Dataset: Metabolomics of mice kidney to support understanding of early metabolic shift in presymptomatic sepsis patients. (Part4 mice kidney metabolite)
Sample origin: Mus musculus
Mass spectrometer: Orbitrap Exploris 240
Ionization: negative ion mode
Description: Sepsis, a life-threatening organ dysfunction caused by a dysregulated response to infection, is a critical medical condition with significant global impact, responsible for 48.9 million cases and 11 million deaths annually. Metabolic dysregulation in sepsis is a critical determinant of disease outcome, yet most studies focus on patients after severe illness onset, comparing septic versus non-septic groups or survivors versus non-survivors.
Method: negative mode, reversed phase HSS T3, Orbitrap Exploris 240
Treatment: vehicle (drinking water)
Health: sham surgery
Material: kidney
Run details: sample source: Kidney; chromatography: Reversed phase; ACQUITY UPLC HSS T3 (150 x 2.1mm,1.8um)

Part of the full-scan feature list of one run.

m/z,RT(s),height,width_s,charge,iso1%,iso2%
443.251,413,1.2e5,3,-,-,-
662.374,413,1.1e5,3,-,-,-
633.271,413,1.0e5,3,-,-,-
456.283,413,8.2e4,10,-,-,-
752.362,413,8.1e4,3,2,82,-
806.411,413,7.9e4,3,2,142,-
673.309,413,7.9e4,3,-,-,-
127.076,413,6.6e4,3,-,-,-
525.255,413,6.5e4,5,-,-,-
357.214,414,4.5e5,5,1,18,-
521.298,414,1.7e5,2,-,-,-
501.197,414,1.2e5,3,-,-,-
214.109,414,9.8e4,6,-,-,-
347.135,414,7.9e4,4,-,-,-
615.315,414,6.8e4,4,-,-,-
289.140,414,5.1e5,3,1,12,-
243.135,414,3.1e5,3,1,12,-
362.208,414,2.2e5,3,-,-,-
357.128,414,1.7e5,3,-,-,-
856.935,414,1.7e5,3,2,87,-
428.200,414,1.6e5,6,-,-,-
722.344,414,1.6e5,3,2,80,-
387.204,414,1.4e5,3,-,-,-
883.427,414,1.3e5,3,-,-,-
444.196,414,1.2e5,5,-,-,-
198.114,414,1.2e5,3,-,-,-
433.210,414,8.0e4,3,-,-,-
279.112,414,8.0e4,2,-,-,-
397.245,414,7.1e4,3,-,-,-
454.267,415,5.6e5,3,1,22,-
528.341,415,5.3e5,3,1,27,-
564.317,415,4.1e5,3,1,32,36
642.333,415,3.7e5,3,1,34,-
574.346,415,2.9e5,3,1,28,-
591.337,415,2.1e5,3,-,-,-
628.404,415,2.0e5,3,1,34,-
587.322,415,1.1e5,3,-,-,-
648.292,415,1.0e5,3,-,-,-
507.246,415,9.8e4,3,-,-,-
950.463,415,9.0e4,3,-,-,-
174.056,416,4.8e5,3,-,-,-
626.352,416,4.3e5,3,1,33,-
372.214,416,3.2e5,5,1,17,-
740.346,416,2.5e5,3,-,-,-
662.328,416,2.3e5,3,-,-,-
600.290,416,2.1e5,3,2,72,-
689.348,416,1.8e5,3,-,-,-
392.183,416,1.5e5,3,1,20,-
437.217,416,1.1e5,5,-,-,-
159.066,416,8.7e4,4,-,-,-
447.246,416,8.5e4,3,-,-,-
934.465,416,8.3e4,4,1,37,-
206.082,416,7.8e4,3,-,-,-
249.023,416,4.9e5,3,-,-,-
371.230,416,4.5e5,5,1,16,-
358.198,416,4.0e5,4,1,17,78
405.214,416,3.7e5,5,1,22,-
762.384,416,2.9e5,3,1,48,14
744.361,416,2.4e5,3,1,41,-
340.224,416,1.6e5,3,-,-,-
529.249,416,1.2e5,3,-,-,-
462.186,416,1.1e5,2,-,-,-
430.160,416,1.0e5,3,-,-,-
451.233,416,8.1e4,3,-,-,-
321.044,416,7.1e4,3,-,-,-
504.319,416,6.8e4,4,-,-,-
201.113,417,5.4e5,3,-,-,-
747.354,417,4.1e5,3,1,37,-
406.198,417,2.8e5,3,1,22,-
274.166,417,2.0e5,3,-,-,-
547.239,417,1.6e5,3,-,-,-
469.223,417,1.1e5,3,-,-,-
890.445,417,8.9e4,3,-,-,-
784.892,417,6.8e4,3,-,-,-
653.800,418,3.0e5,3,2,62,-
839.422,418,2.7e5,3,2,63,-
164.035,418,1.8e5,3,-,-,-
827.882,418,1.8e5,3,2,101,-
427.293,418,1.1e5,3,-,-,-
384.174,418,1.0e5,4,-,-,-
475.257,418,1.0e5,3,-,-,-
332.162,418,8.7e4,5,-,-,-
506.213,418,8.1e4,3,-,-,-
306.159,418,7.2e4,3,-,-,-
270.182,418,7.1e4,3,-,-,-
378.203,418,4.5e5,3,1,19,-
362.209,418,2.3e5,3,-,-,-
616.310,418,2.3e5,3,-,-,-
429.236,418,2.1e5,3,1,28,-
433.192,418,1.9e5,3,-,-,-
563.234,418,1.5e5,3,-,-,-
485.220,418,1.2e5,7,-,-,-
495.246,418,1.1e5,2,-,-,-
660.336,418,1.1e5,3,-,-,-
438.224,418,1.0e5,4,-,-,-
389.162,418,8.7e4,2,-,-,-
492.196,418,8.5e4,3,-,-,-
792.363,418,8.2e4,3,2,84,-
769.406,418,7.8e4,3,-,-,-
245.096,419,4.6e5,3,-,-,-
